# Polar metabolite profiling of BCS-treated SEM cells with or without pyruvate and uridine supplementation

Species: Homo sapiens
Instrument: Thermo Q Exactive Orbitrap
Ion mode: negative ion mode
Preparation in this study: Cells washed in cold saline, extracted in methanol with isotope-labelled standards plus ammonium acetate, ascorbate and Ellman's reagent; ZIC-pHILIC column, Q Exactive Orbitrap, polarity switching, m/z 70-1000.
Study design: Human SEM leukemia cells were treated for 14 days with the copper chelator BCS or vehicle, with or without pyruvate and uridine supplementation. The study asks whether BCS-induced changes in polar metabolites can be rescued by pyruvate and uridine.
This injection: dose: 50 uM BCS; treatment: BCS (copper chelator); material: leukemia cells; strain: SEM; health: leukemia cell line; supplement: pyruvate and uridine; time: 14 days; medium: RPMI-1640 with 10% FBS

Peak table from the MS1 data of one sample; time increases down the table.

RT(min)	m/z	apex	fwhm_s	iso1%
8.26	239.003	2.4e5	5	-
8.26	230.067	1.7e5	20	-
8.26	319.995	1.6e5	9	-
8.26	808.122	1.6e5	9	-
8.26	589.031	1.3e5	7	-
8.26	551.981	8.8e4	7	-
8.26	513.024	8.8e4	12	-
8.26	247.004	7.8e4	4	-
8.26	305.032	7.4e4	9	-
8.26	389.067	7.1e4	9	-
8.26	310.998	6.8e4	7	-
8.26	686.971	6.3e4	9	-
8.26	315.057	6.3e4	4	-
8.28	309.046	9.6e5	10	17
8.28	318.064	1.6e5	6	-
8.28	333.063	1.6e5	6	-
8.28	334.062	1.5e5	6	-
8.28	343.051	7.6e4	10	-
8.29	362.993	1.2e6	3	-
8.29	260.992	1.1e6	3	-
8.29	380.064	1.1e6	3	-
8.29	275.013	1.0e6	3	-
8.29	362.054	9.7e5	4	-
8.29	586.992	8.9e5	2	-
8.29	155.000	8.3e5	4	-
8.29	426.937	7.6e5	3	-
8.29	350.975	6.8e5	3	-
8.29	197.808	5.8e5	20	-
8.29	195.811	3.8e5	30	-
8.29	641.017	3.4e5	4	-
8.29	302.051	3.4e5	3	-
8.29	352.070	3.2e5	8	-
8.29	122.991	3.2e5	6	-
8.29	185.969	3.1e5	9	-
8.29	379.068	2.8e5	3	-
8.29	351.038	2.5e5	7	-
8.29	246.057	2.3e5	13	-
8.29	88.988	1.5e5	12	-
8.29	426.070	1.5e5	4	-
8.29	330.047	1.3e5	4	-
8.29	291.083	1.3e5	4	-
8.29	361.057	1.2e5	9	-
8.29	382.080	1.1e5	3	-
8.29	162.839	1.1e5	10	-
8.29	421.043	1.0e5	9	-
8.29	242.176	9.5e4	6	-
8.29	397.005	9.4e4	6	-
8.29	292.068	9.1e4	4	-
8.29	242.007	7.8e4	7	-
8.29	293.051	7.0e4	4	-
8.29	404.064	6.9e4	4	-
8.29	360.038	6.8e4	3	-
8.29	311.063	6.6e4	3	-
8.29	335.025	6.4e4	7	-
8.29	234.158	6.4e4	4	-
8.29	495.016	6.2e4	4	-
8.31	249.025	9.9e5	15	9
8.31	228.009	6.4e5	26	-
8.31	289.037	4.5e5	6	11
8.31	209.989	3.5e5	25	-
8.31	124.988	3.4e5	25	-
8.31	179.056	3.1e5	10	-
8.31	158.993	3.0e5	13	-
8.31	323.043	2.1e5	7	-
8.31	245.007	1.9e5	13	-
8.31	227.015	1.8e5	17	-
8.31	346.059	1.3e5	10	-
8.31	86.025	1.3e5	23	-
8.31	466.011	1.2e5	4	-
8.31	317.015	1.2e5	5	-
8.31	288.041	1.1e5	7	-
8.31	319.048	8.9e4	6	-
8.31	223.997	7.5e4	4	-
8.31	280.983	7.3e4	7	-
8.31	316.036	7.0e4	13	-
8.33	317.032	2.2e5	13	-
8.33	144.006	1.2e6	12	-
8.33	105.019	1.2e6	26	-
8.33	92.928	3.9e5	13	-
8.33	118.051	3.8e5	16	-
8.33	94.925	2.6e5	13	-
8.33	175.044	2.4e5	17	-
8.33	100.040	1.8e5	17	-
8.33	133.014	1.2e5	50	-
8.33	248.054	1.0e5	9	-
8.33	381.079	1.0e5	10	-
8.33	461.019	5.9e4	4	-
8.33	235.170	5.7e4	4	-
8.36	182.988	1.1e6	9	-
8.36	216.993	7.8e5	10	-
8.36	160.025	7.0e5	13	-
8.36	196.986	6.1e5	9	-
8.36	336.058	2.5e5	9	-
8.36	178.975	2.1e5	6	-
8.36	127.999	2.0e5	99	-
8.36	403.061	1.8e5	13	-
8.36	222.991	1.8e5	4	-
8.36	214.012	1.7e5	9	-
8.36	86.001	1.6e5	6	-
8.36	305.015	1.3e5	9	-
8.36	294.010	1.1e5	7	-
8.36	221.030	1.1e5	4	-
8.36	243.009	8.3e4	4	-
8.36	407.027	8.0e4	4	-
8.36	329.153	7.3e4	6	-
8.36	421.020	7.0e4	4	-
8.36	249.077	6.7e4	6	-
8.36	356.998	6.1e4	13	-
8.38	382.063	2.5e5	15	-
8.38	390.036	8.1e5	9	-
8.38	390.048	8.0e5	11	-
8.38	345.027	7.4e5	7	14
8.38	130.023	6.3e5	47	16
8.38	379.033	6.3e5	9	14
8.38	319.031	4.1e5	10	7
8.38	371.047	2.7e5	8	-
8.38	374.054	2.6e5	11	22
8.38	344.030	2.5e5	6	-
8.38	389.052	2.3e5	11	-
8.38	114.020	2.3e5	35	-
8.38	246.020	2.3e5	3	-
8.38	166.014	1.7e5	24	-
8.38	183.007	1.6e5	16	-
8.38	116.035	1.5e5	32	-
8.38	366.069	1.4e5	9	-
8.38	219.051	1.3e5	6	-
8.38	361.022	1.3e5	9	-
8.38	299.022	1.2e5	6	-
8.38	375.998	1.0e5	12	-
8.38	357.032	8.5e4	9	-
8.38	283.958	8.4e4	4	-
8.38	226.980	8.4e4	6	-
8.38	373.058	8.1e4	11	-
8.38	385.052	7.7e4	6	-
8.38	407.003	7.2e4	4	-
8.41	247.994	1.7e5	13	-
8.41	343.029	1.0e5	8	-
8.41	404.044	9.7e4	12	-
8.41	216.032	7.5e4	11	-
8.41	358.039	6.9e4	8	-
8.41	288.970	6.7e4	9	-
8.41	296.015	6.0e4	5	-
8.41	422.055	5.8e4	9	-
8.43	409.043	1.1e6	18	15
8.43	154.015	3.9e5	32	-
8.43	406.044	2.6e5	18	-
8.43	378.036	1.6e5	8	-
8.43	215.033	1.4e5	18	-
8.43	178.992	1.2e5	32	-
8.43	397.043	1.1e5	12	-
8.43	112.999	1.0e5	18	-
8.43	392.064	7.7e4	8	-
8.43	201.077	7.5e4	17	-
8.43	164.035	7.5e4	26	-
8.43	487.020	7.3e4	5	-
8.43	221.082	6.8e4	9	-
8.43	234.158	6.5e4	9	-
8.43	365.009	5.8e4	6	-
8.43	358.016	5.7e4	8	26
8.46	408.046	2.4e5	20	-
8.46	407.063	1.7e5	19	-
8.46	578.949	1.5e5	12	40
8.46	244.046	9.8e4	12	-
8.46	320.063	8.9e4	23	-
8.46	398.058	8.8e4	6	-
8.46	136.004	7.7e4	14	-
8.46	142.015	7.2e4	27	-
8.46	342.045	6.0e4	14	-
8.46	423.060	5.8e4	17	-
8.48	427.054	1.8e5	19	-
8.48	664.120	1.6e5	9	-
8.49	304.067	3.6e5	14	10
8.49	426.070	1.3e5	14	-
8.49	134.046	1.3e5	12	-
8.49	155.071	8.3e4	17	-
8.49	424.055	7.4e4	15	-
8.49	191.011	6.6e4	15	-
8.51	260.992	3.6e5	5	-
8.51	362.993	2.3e5	3	-
8.51	426.937	2.0e5	3	-
8.51	276.987	1.9e5	6	-
8.51	275.013	1.8e5	3	-
8.51	586.992	1.8e5	8	-
8.51	350.976	1.7e5	5	-
8.51	274.000	1.6e5	6	-
8.51	380.065	1.4e5	4	-
8.51	625.952	1.2e5	6	-
8.51	416.947	9.7e4	6	-
8.51	584.976	8.2e4	6	-
8.51	261.982	7.4e4	11	-
8.51	349.998	6.4e4	8	-
8.51	143.071	2.1e5	30	-
8.51	141.980	2.0e5	14	-
8.51	197.976	1.1e5	8	-
8.51	562.954	1.1e5	11	-
8.51	261.149	9.4e4	30	-
8.51	146.025	9.1e4	27	-
8.51	405.048	7.9e4	15	-
8.51	135.945	7.9e4	30	-
8.51	390.981	7.6e4	17	-
8.51	302.052	7.0e4	9	-
8.51	171.030	6.7e4	8	-
8.51	246.024	6.3e4	19	-
8.53	546.958	1.0e5	12	-
8.53	372.971	7.4e4	13	-
8.54	143.108	8.6e5	12	-
8.54	121.029	8.3e5	39	7
8.54	199.170	5.3e5	33	-
8.54	173.082	1.2e5	29	-
8.54	176.056	1.1e5	9	-
8.54	133.087	7.7e4	24	-
8.54	242.176	7.5e4	9	-
8.54	231.051	7.5e4	14	-
8.54	141.092	7.2e4	15	-
8.54	291.993	6.6e4	14	-
8.54	93.019	6.4e4	26	-
8.54	506.980	5.8e4	11	-
8.56	257.981	6.9e5	3	-
8.56	123.015	1.7e5	30	-
8.56	259.984	1.3e5	3	-
8.56	158.127	1.2e5	29	-
8.56	201.113	1.2e5	30	-
8.56	172.958	8.8e4	23	-
8.56	270.011	8.0e4	6	-
8.56	118.023	7.0e4	24	-
8.56	241.145	5.9e4	17	-
8.56	152.981	5.7e4	8	-
8.58	353.994	7.2e4	9	-
8.59	200.020	1.2e5	36	-
8.59	137.024	1.1e5	29	-
8.59	419.988	6.5e4	27	-
8.59	74.025	5.9e4	14	-
8.61	323.062	1.4e5	21	-
8.61	165.019	4.0e5	35	-
8.61	348.057	1.2e5	26	-
8.61	197.994	1.2e5	20	-
8.61	197.977	1.1e5	12	-
8.61	201.052	1.1e5	11	-
8.61	185.118	1.1e5	27	-
8.61	423.039	1.0e5	30	-
8.61	295.885	9.8e4	21	-
8.61	233.067	8.8e4	12	-
8.61	96.009	6.7e4	23	-
8.61	93.001	6.5e4	26	-
8.61	211.098	5.8e4	6	-
8.63	233.030	1.8e5	29	-
8.64	112.988	9.5e5	14	-
8.64	76.970	3.0e5	32	-
8.64	166.054	2.8e5	29	-
8.64	129.056	2.7e5	33	-
8.64	151.004	1.7e5	11	-
8.64	169.087	1.2e5	29	-
8.64	561.970	1.1e5	12	-
8.64	297.883	8.4e4	21	-
8.64	172.142	6.2e4	11	-
8.66	563.949	5.1e5	14	-
8.66	249.150	1.2e5	19	-
8.66	157.123	1.2e6	38	-
8.66	118.051	8.1e5	12	-
8.66	123.061	4.7e5	11	-
8.66	220.179	4.1e5	30	-
8.66	171.103	3.0e5	30	-
8.66	223.028	2.3e5	33	-
8.66	395.064	2.2e5	13	-
8.66	371.019	2.1e5	15	-
8.66	321.047	1.7e5	29	-
8.66	215.056	1.1e5	21	-
8.66	405.028	1.0e5	20	-
8.66	281.470	9.1e4	11	-
8.66	565.946	8.4e4	15	-
8.66	113.061	8.4e4	15	-
8.66	84.009	7.6e4	26	-
8.66	152.035	6.6e4	27	-
8.66	412.091	5.8e4	5	-
8.66	322.980	5.8e4	35	-
8.66	211.134	5.7e4	15	-
8.69	143.108	9.8e5	21	-
8.69	115.076	7.3e5	33	7
8.69	80.965	5.6e5	33	-
8.69	129.092	3.6e5	32	-
8.69	115.040	3.0e5	30	-
8.69	308.099	2.5e5	12	14
8.69	106.996	2.4e5	27	-
8.69	136.040	2.2e5	33	-
8.69	564.953	1.4e5	15	-
8.69	143.035	1.3e5	30	-
8.69	211.001	1.1e5	11	-
8.69	125.024	1.1e5	23	-
8.69	166.999	1.0e5	12	-
8.69	199.098	9.7e4	26	-
8.69	317.049	9.6e4	11	-
8.69	92.022	9.5e4	27	-
8.69	249.170	9.3e4	15	-
8.69	155.035	8.7e4	23	-
8.69	320.965	8.7e4	15	-
8.69	379.050	7.3e4	11	-
8.69	231.062	7.0e4	6	-
8.69	153.092	6.5e4	20	-
8.69	145.087	6.4e4	15	-
8.69	348.076	5.8e4	12	-
8.71	311.062	8.4e4	10	-
8.71	357.068	7.1e5	12	12
8.71	353.054	2.5e5	13	13
8.71	93.034	2.2e5	30	-
8.71	368.088	1.6e5	9	-
8.71	237.124	1.4e5	29	-
8.71	197.996	1.2e5	24	-
8.71	361.039	1.0e5	9	-
8.71	277.974	1.0e5	10	-
8.71	375.078	1.0e5	10	-
8.71	387.078	9.8e4	9	-
8.71	187.022	8.5e4	9	-
8.71	353.071	8.2e4	9	-
8.71	111.020	8.2e4	24	-
8.71	173.045	8.0e4	26	-
8.71	112.999	7.6e4	13	-
8.71	308.067	7.4e4	7	-
8.71	397.080	6.6e4	23	-
8.71	353.090	6.3e4	13	-
8.71	117.056	6.2e4	20	-
8.71	174.017	6.0e4	6	-
8.73	269.014	1.5e5	12	-
8.73	422.039	6.7e4	7	-
8.74	364.056	8.2e5	12	-
8.74	369.085	6.8e5	7	14
8.74	382.080	6.0e5	9	10
8.74	430.009	4.7e5	9	15
8.74	138.015	4.6e5	10	-
8.74	382.067	4.0e5	12	-
8.74	337.058	4.0e5	9	11
8.74	380.065	3.4e5	12	-
8.74	154.062	3.3e5	13	-
8.74	364.069	2.6e5	13	-
8.74	309.063	2.4e5	11	4
8.74	512.991	1.6e5	6	20
8.74	137.036	1.4e5	26	-
8.74	381.084	1.3e5	13	-
8.74	205.160	1.1e5	27	-
8.74	402.014	1.0e5	9	-
8.74	131.071	9.8e4	32	-
8.74	413.075	9.3e4	12	-
8.74	458.902	8.5e4	15	-
8.74	394.067	8.5e4	8	-
8.74	200.174	8.4e4	26	-
8.74	199.134	8.1e4	27	-
8.74	363.073	7.5e4	12	-
8.74	399.023	7.3e4	6	-
8.74	99.045	6.9e4	27	-
8.74	173.118	6.1e4	11	-
8.74	160.025	5.9e4	9	-
8.74	220.147	5.8e4	15	-
8.74	180.989	5.8e4	9	-
8.76	255.992	1.5e6	9	9
8.76	336.062	7.9e4	11	-
8.76	212.002	7.6e5	12	-
8.76	448.019	5.2e5	9	20
8.76	121.012	2.1e5	6	-
8.76	137.007	1.9e5	9	-
8.76	254.015	1.3e5	9	-
8.76	135.032	1.2e5	10	-
8.76	446.003	7.8e4	7	13
8.76	269.212	6.6e4	26	-
8.76	275.092	6.4e4	13	-
8.78	419.068	1.6e5	26	-
8.78	298.047	7.2e4	42	-
8.78	545.080	6.0e4	12	-
8.79	364.991	1.3e6	3	13
8.79	88.040	7.5e5	4	-
8.79	163.073	7.3e5	13	-
8.79	334.076	6.7e5	14	13
8.79	203.020	2.9e5	10	-
8.79	138.986	2.6e5	7	-
8.79	159.066	1.7e5	27	-
8.79	150.002	1.6e5	30	-
8.79	362.993	1.5e5	3	-
8.79	426.937	1.5e5	4	-
8.79	110.991	1.2e5	27	-
8.79	229.986	1.2e5	6	-
8.79	163.062	1.1e5	27	-
8.79	425.086	1.1e5	10	-
8.79	187.061	9.6e4	29	-
8.79	144.030	9.2e4	27	-
8.79	138.002	8.6e4	14	-
8.79	260.992	8.5e4	4	-
8.79	193.008	8.4e4	27	-
8.79	159.103	7.1e4	26	-
8.79	276.987	6.8e4	3	-
8.79	380.049	6.5e4	13	-
8.79	346.993	6.3e4	13	-
8.79	350.975	6.2e4	4	-
8.79	197.914	5.8e4	20	-
8.81	119.035	9.3e5	7	-
8.81	332.075	4.7e5	66	-
8.81	101.061	3.0e5	30	-
8.81	87.045	3.0e5	29	-
8.81	155.000	2.9e5	30	-
8.81	435.078	2.1e5	10	20
8.81	265.056	2.1e5	13	-
8.81	264.160	1.5e5	33	-
8.81	98.025	1.2e5	27	-
